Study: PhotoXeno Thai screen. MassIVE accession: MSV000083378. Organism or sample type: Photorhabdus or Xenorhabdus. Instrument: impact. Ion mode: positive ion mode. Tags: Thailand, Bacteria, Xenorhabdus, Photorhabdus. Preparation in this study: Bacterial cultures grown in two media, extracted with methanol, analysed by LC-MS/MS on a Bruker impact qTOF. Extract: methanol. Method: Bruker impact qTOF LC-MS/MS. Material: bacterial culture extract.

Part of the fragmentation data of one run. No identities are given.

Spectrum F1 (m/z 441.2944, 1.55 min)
158.963 (7), 164.921 (3), 175.032 (5), 181.025 (10), 183.150 (4), 226.952 (6), 236.033 (100), 237.036 (10), 238.029 (4), 304.022 (7), 307.066 (4), 315.155 (7), 364.194 (3), 441.297 (49)

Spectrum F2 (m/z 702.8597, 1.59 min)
156.004 (12), 158.964 (42), 175.034 (13), 177.986 (10), 181.023 (32), 204.062 (15), 207.061 (12), 226.953 (100), 236.033 (28), 249.060 (9), 291.976 (16), 313.963 (9), 362.924 (10), 430.915 (21)

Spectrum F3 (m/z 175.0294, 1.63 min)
97.073 (20), 101.002 (100), 103.055 (23), 114.125 (41), 117.071 (21), 128.064 (38), 128.145 (63), 129.066 (23), 130.064 (87), 134.958 (22), 137.044 (23), 155.059 (32), 157.077 (39), 158.080 (21)

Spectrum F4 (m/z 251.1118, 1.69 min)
112.086 (8), 120.079 (7), 125.025 (6), 126.948 (7), 134.095 (9), 135.092 (11), 136.060 (7), 139.098 (19), 163.084 (15), 164.093 (28), 165.102 (10), 175.034 (8), 193.133 (100), 194.136 (14)

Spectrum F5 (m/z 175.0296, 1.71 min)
101.001 (100), 104.050 (15), 117.068 (15), 117.084 (16), 122.058 (14), 128.061 (34), 128.143 (22), 129.069 (42), 130.063 (20), 131.058 (18), 152.013 (12), 158.073 (14), 171.066 (21), 173.107 (16)

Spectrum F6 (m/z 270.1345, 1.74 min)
98.059 (3), 104.052 (2), 107.059 (10), 135.091 (28), 136.094 (3), 163.087 (100), 164.090 (11), 211.091 (3), 270.138 (6)

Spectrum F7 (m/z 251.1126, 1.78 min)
97.075 (10), 120.079 (10), 134.094 (7), 135.091 (19), 136.063 (12), 139.097 (24), 163.085 (14), 164.094 (30), 175.033 (17), 177.105 (8), 193.134 (100), 194.134 (8), 207.159 (9), 235.156 (7)

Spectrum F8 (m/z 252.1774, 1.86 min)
97.075 (11), 121.075 (10), 135.091 (12), 136.063 (10), 139.097 (20), 149.069 (6), 163.086 (21), 164.095 (26), 165.101 (7), 177.103 (5), 193.134 (100), 194.136 (12), 207.161 (5), 252.181 (17)

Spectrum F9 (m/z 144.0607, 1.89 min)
98.059 (100), 99.059 (10), 100.110 (7), 103.053 (41), 105.043 (11), 105.069 (25), 115.052 (30), 116.049 (13), 116.968 (6), 117.056 (23), 118.064 (16), 123.099 (6), 124.986 (10), 131.047 (9)

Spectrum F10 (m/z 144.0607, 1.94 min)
95.060 (11), 98.059 (100), 100.073 (11), 102.946 (12), 103.052 (51), 104.908 (12), 105.043 (22), 105.069 (24), 115.054 (61), 116.059 (11), 117.057 (23), 117.068 (27), 118.057 (11), 127.055 (11)

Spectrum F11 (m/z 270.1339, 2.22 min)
107.059 (10), 135.091 (24), 163.087 (100), 164.090 (9), 211.091 (3)

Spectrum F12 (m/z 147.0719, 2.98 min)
103.053 (100), 104.056 (20), 105.046 (9), 115.054 (14), 116.062 (5), 117.056 (12), 118.057 (4), 126.051 (6), 129.056 (5), 131.049 (24), 134.919 (10), 142.069 (4), 143.072 (17), 144.081 (12)

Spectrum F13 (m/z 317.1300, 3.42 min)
95.060 (48), 104.053 (100), 112.088 (43), 120.080 (65), 126.053 (59), 129.069 (49), 132.043 (46), 133.033 (55), 134.956 (93), 141.959 (80), 147.026 (48), 162.974 (79), 234.105 (55), 261.130 (59)

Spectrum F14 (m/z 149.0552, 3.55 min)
95.047 (20), 95.969 (5), 100.942 (5), 101.004 (7), 102.046 (17), 102.969 (7), 103.053 (100), 104.055 (6), 105.042 (10), 106.060 (6), 108.016 (5), 116.905 (6), 119.060 (7), 135.090 (6)

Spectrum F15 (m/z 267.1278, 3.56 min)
97.966 (7), 98.058 (6), 100.074 (10), 104.999 (4), 107.048 (100), 110.070 (12), 112.036 (13), 112.085 (6), 120.079 (16), 134.027 (25), 175.119 (5), 196.095 (12), 233.139 (6), 267.131 (23)

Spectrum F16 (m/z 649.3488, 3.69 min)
101.070 (5), 133.060 (5), 227.139 (26), 298.176 (10), 574.814 (6), 618.843 (19), 619.345 (12), 619.844 (7), 632.327 (8), 640.839 (100), 641.339 (74), 641.841 (24), 642.342 (8), 649.353 (28)

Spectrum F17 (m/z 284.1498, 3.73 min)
105.033 (13), 110.071 (15), 129.102 (14), 130.065 (14), 149.105 (15), 177.102 (38), 191.085 (57), 192.093 (90), 202.077 (24), 203.086 (37), 204.093 (28), 205.102 (22), 220.089 (100), 221.089 (16)

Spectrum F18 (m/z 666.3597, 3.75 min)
133.060 (4), 227.139 (16), 298.176 (9), 426.234 (4), 635.855 (16), 636.355 (9), 636.859 (6), 649.337 (7), 649.839 (5), 657.849 (100), 658.351 (69), 658.853 (25), 659.352 (7), 666.362 (32)

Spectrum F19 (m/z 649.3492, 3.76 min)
133.059 (8), 199.143 (6), 227.139 (27), 228.142 (5), 298.177 (13), 618.845 (17), 619.341 (13), 619.842 (7), 632.325 (6), 640.839 (100), 641.338 (82), 641.838 (38), 642.339 (9), 649.354 (31)

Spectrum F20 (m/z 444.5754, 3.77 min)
100.074 (34), 133.061 (58), 199.144 (47), 200.103 (19), 227.139 (100), 228.142 (18), 298.177 (20), 396.882 (62), 397.216 (29), 421.762 (25), 432.899 (68), 433.233 (39), 438.903 (50), 439.237 (40)

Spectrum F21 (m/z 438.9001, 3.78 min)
156.102 (28), 227.140 (16), 267.130 (18), 283.095 (23), 300.145 (33), 308.154 (100), 309.137 (14), 316.667 (27), 361.113 (23), 414.751 (15), 421.760 (58), 432.899 (14), 434.892 (23), 435.224 (20)

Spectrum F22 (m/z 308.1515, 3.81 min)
104.051 (31), 110.070 (21), 112.086 (14), 117.069 (14), 120.080 (12), 126.102 (13), 128.060 (29), 132.065 (100), 133.030 (36), 157.031 (19), 157.065 (19), 158.096 (13), 162.984 (14), 181.085 (21)

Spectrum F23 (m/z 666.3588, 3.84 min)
133.060 (5), 199.144 (3), 227.139 (16), 298.176 (10), 591.822 (3), 635.854 (14), 636.355 (9), 636.858 (4), 649.336 (6), 657.849 (100), 658.350 (72), 658.851 (28), 659.352 (9), 666.362 (32)

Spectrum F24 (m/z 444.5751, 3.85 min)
100.075 (30), 133.060 (48), 135.091 (23), 199.144 (52), 200.103 (22), 227.139 (100), 298.176 (26), 396.882 (63), 397.216 (23), 402.225 (24), 432.899 (67), 433.233 (56), 438.904 (73), 439.237 (42)

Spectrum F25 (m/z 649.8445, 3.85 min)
101.070 (5), 133.060 (8), 199.144 (6), 227.139 (24), 298.177 (13), 618.844 (16), 619.341 (15), 619.842 (7), 632.327 (6), 640.839 (100), 641.337 (88), 641.836 (38), 642.339 (14), 649.849 (27)

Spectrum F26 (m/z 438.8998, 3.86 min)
128.107 (17), 199.144 (16), 227.140 (13), 262.088 (12), 267.131 (75), 294.162 (11), 308.155 (19), 367.247 (18), 401.187 (11), 413.245 (15), 421.764 (100), 422.262 (38), 434.888 (22), 435.232 (63)

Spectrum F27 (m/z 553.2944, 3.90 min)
128.107 (51), 188.093 (55), 211.145 (100), 245.115 (76), 310.214 (45), 383.230 (70), 384.036 (64), 385.168 (92), 398.136 (47), 430.213 (42), 435.238 (43), 435.879 (52), 550.251 (43), 551.312 (83)

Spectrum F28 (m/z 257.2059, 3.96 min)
102.012 (11), 103.053 (17), 112.086 (12), 114.090 (100), 118.065 (12), 120.079 (18), 128.106 (32), 128.144 (22), 132.102 (17), 133.031 (12), 134.956 (21), 142.085 (18), 189.138 (14), 194.138 (11)

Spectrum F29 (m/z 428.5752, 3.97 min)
128.106 (41), 136.042 (40), 156.101 (39), 227.138 (47), 263.139 (31), 293.133 (53), 331.130 (54), 341.148 (32), 387.243 (45), 389.171 (100), 390.172 (35), 407.180 (59), 422.901 (31), 425.192 (62)

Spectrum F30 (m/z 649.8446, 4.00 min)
133.060 (7), 227.139 (23), 298.177 (12), 575.806 (4), 619.337 (20), 619.839 (14), 620.338 (5), 632.820 (5), 640.839 (8), 641.331 (100), 641.833 (64), 642.334 (27), 642.835 (6), 649.844 (39)

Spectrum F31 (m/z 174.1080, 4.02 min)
95.047 (10), 97.994 (12), 100.074 (12), 101.002 (26), 108.080 (13), 110.056 (10), 115.053 (41), 116.005 (33), 117.069 (40), 128.062 (60), 128.107 (100), 129.068 (35), 132.102 (50), 155.057 (16)

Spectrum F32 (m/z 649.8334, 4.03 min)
133.060 (8), 199.143 (7), 227.139 (25), 298.176 (14), 528.264 (9), 575.305 (8), 619.338 (20), 619.837 (14), 632.821 (7), 640.838 (23), 641.333 (100), 641.833 (57), 642.336 (21), 642.834 (12)

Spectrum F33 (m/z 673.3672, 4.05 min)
133.060 (7), 227.139 (8), 241.154 (16), 298.177 (6), 312.192 (9), 642.862 (19), 643.363 (11), 643.867 (6), 656.345 (8), 664.857 (100), 665.359 (71), 665.858 (30), 666.361 (9), 673.370 (26)

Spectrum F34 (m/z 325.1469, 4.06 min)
95.085 (46), 103.053 (43), 104.051 (100), 110.060 (73), 120.079 (91), 126.102 (46), 129.102 (48), 134.979 (55), 136.076 (47), 150.086 (46), 152.945 (87), 161.107 (48), 173.044 (59), 245.186 (65)

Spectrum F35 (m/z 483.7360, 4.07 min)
102.053 (19), 104.051 (18), 110.071 (23), 136.075 (35), 183.150 (42), 195.113 (21), 211.142 (24), 233.129 (25), 245.113 (100), 279.134 (37), 376.187 (40), 395.239 (39), 395.742 (27), 480.295 (16)

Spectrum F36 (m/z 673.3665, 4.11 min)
227.139 (4), 241.155 (9), 312.192 (8), 598.830 (4), 642.863 (17), 643.364 (10), 643.864 (4), 656.344 (4), 656.844 (4), 664.857 (100), 665.359 (66), 665.859 (27), 666.361 (7), 673.369 (32)

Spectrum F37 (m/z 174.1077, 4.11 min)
103.053 (5), 115.053 (23), 116.988 (4), 127.052 (5), 128.062 (49), 128.106 (25), 129.069 (48), 130.063 (6), 132.101 (100), 133.065 (13), 133.105 (8), 144.045 (4), 155.060 (10), 156.064 (4)

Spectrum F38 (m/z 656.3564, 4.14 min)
133.060 (6), 227.139 (7), 241.155 (10), 312.191 (7), 581.821 (4), 625.852 (16), 626.352 (11), 626.855 (5), 639.332 (5), 647.847 (100), 648.347 (70), 648.848 (30), 649.349 (7), 656.359 (28)

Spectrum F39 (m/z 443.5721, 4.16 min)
120.080 (32), 128.107 (39), 132.064 (56), 156.102 (45), 201.123 (81), 271.106 (56), 287.019 (100), 333.221 (83), 357.182 (77), 369.185 (51), 384.888 (34), 405.202 (71), 441.185 (43), 441.223 (38)

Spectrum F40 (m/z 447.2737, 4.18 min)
104.050 (22), 120.080 (15), 132.066 (14), 201.121 (19), 271.107 (12), 272.189 (20), 333.220 (33), 365.230 (100), 365.732 (36), 371.176 (60), 384.888 (32), 385.222 (19), 445.259 (18), 447.270 (13)

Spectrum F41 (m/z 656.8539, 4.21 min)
133.060 (9), 227.139 (9), 241.155 (19), 312.191 (11), 582.313 (6), 625.850 (10), 626.346 (17), 626.846 (11), 639.830 (6), 647.847 (58), 648.342 (100), 648.842 (58), 649.343 (20), 656.855 (38)

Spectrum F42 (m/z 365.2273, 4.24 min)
120.080 (4), 128.106 (14), 132.065 (7), 132.101 (10), 156.101 (5), 174.113 (10), 194.081 (7), 196.094 (100), 197.097 (4), 272.190 (6), 278.221 (13), 278.722 (6), 343.283 (4), 365.230 (22)

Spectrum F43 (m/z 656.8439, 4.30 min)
133.060 (13), 241.155 (25), 312.192 (11), 582.315 (6), 626.342 (17), 626.845 (18), 627.354 (6), 639.337 (6), 639.823 (7), 647.849 (28), 648.341 (100), 648.841 (65), 649.340 (22), 649.844 (6)

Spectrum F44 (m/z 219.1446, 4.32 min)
103.053 (85), 104.058 (6), 106.063 (3), 107.048 (48), 119.072 (3), 120.080 (18), 121.064 (3), 131.048 (100), 132.052 (9), 134.060 (2), 148.075 (8), 162.091 (2), 202.122 (4)

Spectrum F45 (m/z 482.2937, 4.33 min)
120.080 (100), 158.060 (56), 160.076 (73), 166.087 (38), 173.092 (37), 175.087 (29), 186.055 (56), 211.123 (15), 211.144 (24), 387.242 (15), 398.182 (17), 475.196 (65), 475.698 (40), 476.197 (17)

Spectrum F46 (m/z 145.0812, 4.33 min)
103.003 (12), 103.053 (100), 105.044 (25), 115.052 (27), 116.057 (17), 116.908 (10), 117.060 (8), 121.075 (32), 126.036 (9), 127.105 (10), 131.048 (14), 142.064 (8), 143.073 (16), 145.079 (18)

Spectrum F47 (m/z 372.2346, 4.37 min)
112.086 (1), 126.102 (3), 159.092 (5), 188.071 (7), 205.097 (3), 230.165 (3), 239.186 (1), 256.211 (2), 279.198 (31), 279.700 (8), 284.208 (2), 342.713 (2), 363.725 (2), 372.238 (100)

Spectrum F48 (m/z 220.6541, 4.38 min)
103.054 (16), 107.049 (100), 120.079 (26), 126.100 (7), 130.066 (7), 131.048 (34), 134.955 (17), 148.075 (49), 149.081 (12), 162.090 (8), 177.138 (9), 178.088 (7), 192.092 (9), 202.123 (12)

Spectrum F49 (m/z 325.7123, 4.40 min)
98.059 (12), 104.052 (84), 116.070 (35), 129.102 (100), 133.031 (21), 146.063 (35), 150.058 (48), 169.133 (34), 174.059 (10), 197.128 (15), 226.155 (87), 244.166 (15), 249.131 (25), 269.174 (63)

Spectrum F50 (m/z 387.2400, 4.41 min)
112.086 (4), 126.102 (4), 136.974 (5), 175.086 (11), 214.988 (4), 221.092 (11), 230.165 (5), 230.961 (5), 286.206 (26), 286.708 (8), 372.238 (12), 378.223 (5), 378.728 (4), 387.243 (100)

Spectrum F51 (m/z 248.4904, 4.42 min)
112.086 (35), 115.086 (28), 126.102 (36), 130.064 (100), 132.080 (19), 146.059 (30), 159.092 (59), 170.060 (33), 188.071 (98), 188.151 (44), 189.074 (13), 221.160 (29), 233.159 (79), 239.186 (11)

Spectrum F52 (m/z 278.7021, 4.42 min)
106.064 (8), 114.092 (11), 120.080 (16), 126.101 (8), 128.106 (12), 131.048 (15), 192.093 (31), 193.088 (11), 197.127 (12), 203.086 (19), 205.102 (14), 220.088 (100), 221.091 (25), 235.110 (11)

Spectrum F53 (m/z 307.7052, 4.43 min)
104.051 (11), 110.058 (17), 119.063 (16), 120.080 (28), 126.102 (18), 131.048 (100), 132.051 (16), 136.974 (28), 149.981 (11), 175.119 (17), 304.115 (35), 305.117 (10), 305.160 (47), 306.166 (11)

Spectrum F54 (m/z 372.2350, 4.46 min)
112.086 (2), 115.086 (1), 126.102 (3), 159.092 (5), 188.071 (6), 205.097 (2), 223.157 (3), 225.171 (2), 270.193 (2), 279.198 (28), 279.699 (8), 280.201 (1), 342.713 (2), 372.238 (100)

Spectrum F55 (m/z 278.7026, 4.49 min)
104.052 (23), 112.086 (11), 126.101 (10), 130.065 (10), 131.049 (49), 188.071 (13), 192.093 (29), 197.128 (17), 203.083 (10), 205.101 (15), 220.088 (100), 221.092 (11), 235.112 (13), 278.705 (27)

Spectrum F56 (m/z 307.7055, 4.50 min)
114.091 (67), 130.064 (23), 131.049 (63), 136.974 (22), 142.086 (88), 171.149 (55), 185.164 (38), 188.175 (48), 199.145 (30), 213.160 (100), 230.079 (52), 231.170 (57), 305.160 (47), 307.707 (32)

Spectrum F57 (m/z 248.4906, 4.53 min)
112.086 (35), 115.086 (28), 118.065 (12), 126.102 (24), 130.065 (100), 132.080 (19), 146.059 (30), 159.092 (57), 170.060 (39), 188.071 (78), 214.152 (21), 225.171 (20), 233.159 (53), 242.197 (16)

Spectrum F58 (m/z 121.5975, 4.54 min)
95.049 (13), 100.942 (5), 102.049 (11), 103.052 (100), 104.057 (12), 105.066 (14), 106.065 (10), 118.061 (21), 120.081 (58)

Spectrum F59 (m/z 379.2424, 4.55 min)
112.086 (3), 115.086 (2), 126.102 (5), 159.092 (7), 188.071 (9), 205.097 (3), 230.165 (4), 239.186 (2), 256.213 (2), 284.208 (2), 286.206 (34), 286.707 (10), 287.208 (2), 379.245 (100)

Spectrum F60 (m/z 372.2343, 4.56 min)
112.086 (3), 159.092 (6), 188.071 (7), 205.097 (2), 214.143 (2), 223.157 (2), 225.171 (2), 270.193 (2), 279.198 (31), 279.699 (8), 342.714 (4), 363.725 (6), 364.227 (2), 372.238 (100)

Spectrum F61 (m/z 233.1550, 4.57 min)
103.053 (11), 112.086 (33), 114.102 (15), 115.087 (29), 120.080 (42), 126.101 (21), 132.080 (33), 132.101 (11), 142.065 (11), 158.085 (21), 159.092 (100), 173.041 (29), 188.151 (18), 231.173 (12)

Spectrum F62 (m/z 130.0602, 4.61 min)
95.048 (5), 102.033 (3), 102.047 (11), 103.053 (44), 105.044 (25), 105.974 (5), 115.051 (7), 117.057 (7), 128.049 (16), 130.064 (100)

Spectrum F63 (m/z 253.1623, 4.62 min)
112.086 (34), 115.086 (28), 126.102 (41), 130.064 (91), 132.080 (19), 146.059 (34), 159.092 (64), 170.060 (34), 188.070 (100), 188.151 (38), 221.160 (25), 237.831 (54), 238.165 (22), 253.166 (13)

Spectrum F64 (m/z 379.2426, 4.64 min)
112.086 (2), 126.102 (4), 159.092 (5), 188.071 (7), 205.097 (3), 230.165 (3), 239.187 (2), 256.213 (2), 284.208 (2), 286.206 (29), 286.707 (9), 287.208 (2), 349.721 (2), 379.246 (100)

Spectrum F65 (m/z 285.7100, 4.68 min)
112.085 (20), 115.085 (15), 120.080 (43), 126.102 (32), 130.065 (17), 146.058 (14), 151.039 (11), 159.092 (20), 188.070 (34), 188.151 (19), 237.831 (30), 253.166 (16), 283.223 (11), 285.714 (100)

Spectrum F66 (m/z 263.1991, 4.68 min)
103.054 (28), 112.085 (31), 115.086 (32), 120.080 (49), 126.103 (34), 130.064 (75), 131.048 (100), 146.060 (74), 159.092 (31), 170.060 (20), 188.072 (33), 188.150 (26), 239.187 (18), 256.213 (22)

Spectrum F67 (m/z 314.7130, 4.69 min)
114.090 (100), 115.094 (6), 142.086 (79), 143.089 (7), 150.129 (6), 171.149 (5), 185.165 (15), 188.176 (19), 196.133 (8), 213.160 (32), 214.163 (4), 220.168 (4), 301.260 (7), 314.716 (4)

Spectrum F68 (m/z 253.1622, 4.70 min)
112.086 (33), 115.086 (27), 126.102 (40), 130.065 (88), 132.080 (18), 146.059 (32), 159.092 (62), 170.060 (33), 188.071 (100), 188.151 (37), 221.160 (28), 237.831 (62), 238.165 (26), 253.166 (12)

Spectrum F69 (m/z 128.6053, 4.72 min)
95.047 (15), 98.974 (14), 99.009 (19), 102.012 (11), 102.045 (100), 103.053 (90), 104.059 (25), 104.875 (10), 105.043 (37), 105.996 (16), 106.046 (18), 115.052 (12), 117.056 (19), 127.054 (25)

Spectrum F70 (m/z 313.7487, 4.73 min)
114.090 (99), 115.094 (6), 142.086 (100), 143.089 (7), 150.129 (6), 171.149 (6), 185.165 (20), 188.176 (27), 196.133 (8), 213.160 (46), 214.163 (5), 220.168 (7), 301.260 (11), 313.752 (12)

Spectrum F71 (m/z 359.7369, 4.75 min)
112.086 (3), 120.080 (8), 126.102 (5), 166.086 (3), 230.165 (5), 239.187 (2), 253.165 (2), 256.213 (3), 263.202 (2), 286.206 (31), 286.707 (9), 301.235 (3), 330.215 (3), 359.740 (100)

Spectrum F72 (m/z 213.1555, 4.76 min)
98.058 (100), 99.062 (24), 110.058 (22), 115.054 (19), 120.080 (29), 121.027 (17), 121.073 (19), 127.088 (20), 134.087 (20), 138.129 (41), 154.074 (35), 155.074 (18), 183.149 (55), 211.143 (43)

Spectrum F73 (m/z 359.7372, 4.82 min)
112.086 (3), 115.085 (2), 120.080 (6), 126.102 (4), 166.087 (3), 230.165 (3), 239.187 (2), 253.166 (2), 256.213 (2), 284.207 (2), 286.206 (26), 286.706 (8), 330.216 (2), 359.740 (100)

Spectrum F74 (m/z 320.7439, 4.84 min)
114.090 (100), 120.080 (19), 128.070 (52), 131.049 (14), 142.085 (79), 157.133 (23), 185.129 (67), 185.164 (15), 188.071 (16), 196.060 (26), 230.198 (17), 298.213 (45), 318.134 (17), 320.744 (15)

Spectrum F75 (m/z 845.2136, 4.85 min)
97.027 (2), 136.061 (78), 137.063 (4), 348.070 (100), 349.073 (10), 410.027 (4), 540.034 (6), 845.214 (4)

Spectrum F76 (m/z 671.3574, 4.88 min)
136.063 (83), 185.091 (44), 213.089 (53), 227.139 (90), 229.145 (70), 298.176 (73), 299.175 (42), 326.174 (83), 348.067 (60), 379.245 (100), 379.746 (47), 439.253 (58), 659.825 (62), 668.366 (41)

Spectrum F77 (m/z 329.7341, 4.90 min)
114.090 (100), 115.094 (8), 118.068 (13), 131.128 (5), 142.086 (40), 171.149 (30), 185.166 (7), 188.071 (7), 188.175 (5), 199.143 (8), 213.166 (6), 230.197 (10), 253.165 (7), 326.252 (5)

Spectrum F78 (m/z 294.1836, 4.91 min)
112.086 (30), 129.069 (18), 130.064 (37), 146.059 (23), 159.092 (51), 185.103 (26), 188.071 (89), 205.097 (30), 225.171 (33), 253.166 (100), 254.168 (14), 270.192 (42), 271.184 (28), 288.203 (15)

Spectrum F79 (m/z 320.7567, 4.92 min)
100.111 (8), 114.090 (100), 115.094 (7), 142.086 (94), 143.089 (6), 185.165 (8), 188.176 (23), 196.134 (8), 199.180 (11), 202.191 (8), 213.160 (13), 227.175 (29), 301.260 (7), 320.760 (10)

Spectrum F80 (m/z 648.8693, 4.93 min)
133.060 (5), 227.139 (9), 241.155 (8), 298.176 (6), 574.334 (3), 618.364 (17), 618.866 (10), 619.367 (4), 631.847 (5), 640.359 (100), 640.861 (62), 641.362 (24), 641.864 (6), 648.873 (28)

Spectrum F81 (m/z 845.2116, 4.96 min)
97.028 (2), 126.055 (2), 136.061 (71), 137.063 (3), 348.070 (100), 349.073 (11), 410.027 (4), 540.034 (7), 845.214 (4)

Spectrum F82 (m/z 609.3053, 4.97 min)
128.070 (18), 128.107 (9), 170.081 (31), 188.091 (25), 250.143 (24), 326.243 (15), 334.763 (100), 335.264 (36), 335.762 (12), 343.282 (35), 425.192 (45), 426.194 (11), 456.366 (18), 609.309 (65)

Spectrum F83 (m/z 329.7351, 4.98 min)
100.075 (5), 114.090 (100), 131.129 (5), 142.086 (87), 185.165 (41), 188.175 (3), 196.133 (2), 213.161 (51), 227.176 (2), 230.197 (18), 326.245 (44)

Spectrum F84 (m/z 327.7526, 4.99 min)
100.073 (20), 114.091 (98), 142.086 (90), 150.058 (32), 171.148 (20), 172.040 (33), 185.165 (85), 196.094 (100), 213.160 (87), 215.107 (23), 230.199 (29), 232.133 (35), 250.144 (32), 326.247 (66)

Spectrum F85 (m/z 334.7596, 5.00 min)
100.074 (4), 114.090 (100), 115.094 (7), 131.129 (5), 142.086 (90), 143.089 (6), 185.165 (44), 186.168 (4), 213.160 (51), 214.164 (6), 230.197 (18), 326.245 (49), 327.248 (9), 334.763 (19)

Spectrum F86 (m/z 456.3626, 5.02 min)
100.111 (31), 112.084 (29), 114.090 (100), 120.081 (29), 126.102 (32), 128.106 (35), 129.103 (36), 142.086 (100), 200.137 (38), 213.157 (27), 229.155 (54), 299.113 (28), 400.247 (48), 456.366 (62)

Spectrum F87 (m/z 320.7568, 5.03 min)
100.111 (100), 114.090 (84), 128.106 (30), 142.086 (87), 156.102 (21), 185.165 (17), 188.176 (30), 196.133 (7), 199.181 (8), 202.191 (6), 213.160 (29), 227.176 (30), 301.259 (9), 320.760 (18)

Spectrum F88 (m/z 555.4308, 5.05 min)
114.091 (50), 136.060 (55), 173.041 (84), 177.035 (57), 211.143 (83), 212.056 (66), 215.105 (55), 232.134 (57), 247.111 (100), 250.143 (61), 270.182 (55), 343.099 (49), 399.046 (71), 426.176 (80)

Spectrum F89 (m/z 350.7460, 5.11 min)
114.090 (43), 118.068 (100), 119.070 (6), 142.086 (41), 173.042 (8), 185.164 (6), 213.161 (13), 217.137 (32), 230.197 (8), 245.132 (12), 326.247 (9), 343.282 (52), 344.284 (9), 350.749 (15)

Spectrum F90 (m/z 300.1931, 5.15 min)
100.111 (2), 102.054 (4), 104.052 (33), 128.106 (100), 130.050 (3), 132.100 (4), 133.031 (16), 141.040 (2), 146.063 (3), 150.058 (98), 156.101 (26), 159.092 (3), 283.145 (4), 300.196 (5)

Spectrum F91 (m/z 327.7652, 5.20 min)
100.111 (100), 114.090 (56), 128.106 (46), 133.086 (7), 142.086 (55), 156.101 (41), 188.176 (23), 199.180 (13), 213.159 (7), 227.175 (32), 231.059 (9), 234.184 (8), 315.275 (8), 327.767 (18)
